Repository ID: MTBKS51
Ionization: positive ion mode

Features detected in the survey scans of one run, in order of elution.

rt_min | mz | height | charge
0.94 | 1053.195 | 7.5e1 | -
0.94 | 770.134 | 6.7e1 | -
0.94 | 249.041 | 6.1e1 | -
0.94 | 737.114 | 5.6e1 | -
0.94 | 396.048 | 5.0e1 | -
0.94 | 141.020 | 4.6e1 | -
0.94 | 115.041 | 4.4e1 | -
0.94 | 157.016 | 3.9e1 | -
0.94 | 608.086 | 3.4e1 | -
0.94 | 143.035 | 3.2e1 | -
0.94 | 789.118 | 3.1e1 | -
0.94 | 106.052 | 3.0e1 | -
0.95 | 365.100 | 1.0e2 | -
0.95 | 397.056 | 7.3e1 | -
0.95 | 810.090 | 5.5e1 | -
0.95 | 189.041 | 5.3e1 | -
0.95 | 785.099 | 4.5e1 | -
0.95 | 754.147 | 4.1e1 | -
0.95 | 275.999 | 4.1e1 | -
0.95 | 756.147 | 3.0e1 | -
0.96 | 428.015 | 9.4e1 | -
0.96 | 495.020 | 4.3e1 | -
0.96 | 349.058 | 8.9e1 | -
0.96 | 575.077 | 3.6e1 | -
0.96 | 130.087 | 3.3e1 | -
0.97 | 869.980 | 3.5e1 | -
0.97 | 870.990 | 3.2e1 | 1
0.98 | 624.049 | 2.9e1 | -
0.99 | 118.088 | 8.8e1 | -
0.99 | 277.035 | 6.9e1 | -
1.01 | 650.026 | 4.1e1 | -
1.01 | 443.975 | 3.8e1 | -
1.03 | 230.994 | 5.2e1 | -
1.04 | 363.013 | 4.5e1 | -
1.04 | 189.038 | 3.3e1 | -
1.08 | 443.982 | 4.1e1 | 1
1.09 | 175.121 | 4.9e1 | -
1.13 | 318.043 | 4.9e1 | -
1.14 | 277.027 | 4.9e1 | -
1.15 | 650.026 | 3.1e1 | -
1.18 | 735.096 | 3.9e1 | -
1.18 | 340.080 | 3.3e1 | -
1.19 | 233.062 | 4.6e1 | -
1.19 | 363.007 | 4.2e1 | -
1.21 | 277.033 | 4.2e1 | -
1.21 | 333.004 | 3.2e1 | -
1.22 | 229.956 | 3.3e1 | -
1.23 | 141.020 | 3.4e1 | -
1.31 | 130.088 | 1.0e2 | -
1.31 | 277.036 | 7.7e1 | -
1.31 | 146.094 | 3.3e1 | -
1.31 | 162.080 | 3.1e1 | -
1.33 | 118.033 | 3.7e1 | -
1.34 | 233.061 | 5.1e1 | -
1.34 | 292.092 | 4.7e1 | -
1.34 | 318.043 | 3.4e1 | -
1.34 | 143.962 | 3.4e1 | -
1.34 | 363.008 | 4.7e1 | -
1.36 | 334.008 | 3.2e1 | -
1.36 | 145.934 | 3.0e1 | -
1.37 | 169.043 | 3.0e1 | -
1.38 | 130.970 | 4.7e1 | -
1.38 | 333.005 | 3.8e1 | -
1.39 | 277.036 | 5.7e1 | -
1.43 | 133.034 | 6.6e1 | -
1.43 | 104.055 | 3.8e1 | -
1.43 | 294.105 | 3.6e1 | -
1.43 | 143.963 | 3.0e1 | -
1.45 | 150.060 | 9.8e1 | -
1.45 | 162.026 | 7.8e1 | -
1.45 | 357.987 | 3.1e1 | -
1.45 | 251.073 | 8.4e1 | -
1.45 | 751.069 | 6.4e1 | -
1.45 | 290.087 | 3.4e1 | -
1.46 | 750.063 | 7.4e1 | -
1.46 | 751.059 | 6.4e1 | -
1.46 | 314.955 | 3.8e1 | -
1.46 | 615.177 | 3.7e1 | -
1.46 | 362.015 | 3.0e1 | -
1.46 | 974.231 | 3.0e1 | -
1.47 | 363.013 | 8.9e1 | -
1.47 | 340.086 | 8.0e1 | -
1.47 | 697.145 | 7.8e1 | -
1.47 | 1006.247 | 6.8e1 | -
1.47 | 308.519 | 4.5e1 | -
1.47 | 1140.122 | 4.4e1 | 1
1.47 | 357.991 | 3.4e1 | -
1.48 | 1140.109 | 3.3e1 | 1
1.48 | 361.006 | 3.2e1 | -
1.48 | 753.073 | 3.0e1 | -
1.49 | 130.035 | 6.9e1 | 1
1.50 | 291.068 | 3.4e1 | -
1.51 | 482.113 | 9.6e1 | 1
1.51 | 386.940 | 5.2e1 | -
1.52 | 664.125 | 6.3e1 | 1
1.52 | 428.006 | 5.1e1 | -
1.61 | 143.963 | 3.7e1 | -
1.62 | 334.009 | 7.0e1 | -
1.62 | 280.091 | 3.3e1 | -
1.63 | 294.104 | 3.0e1 | -
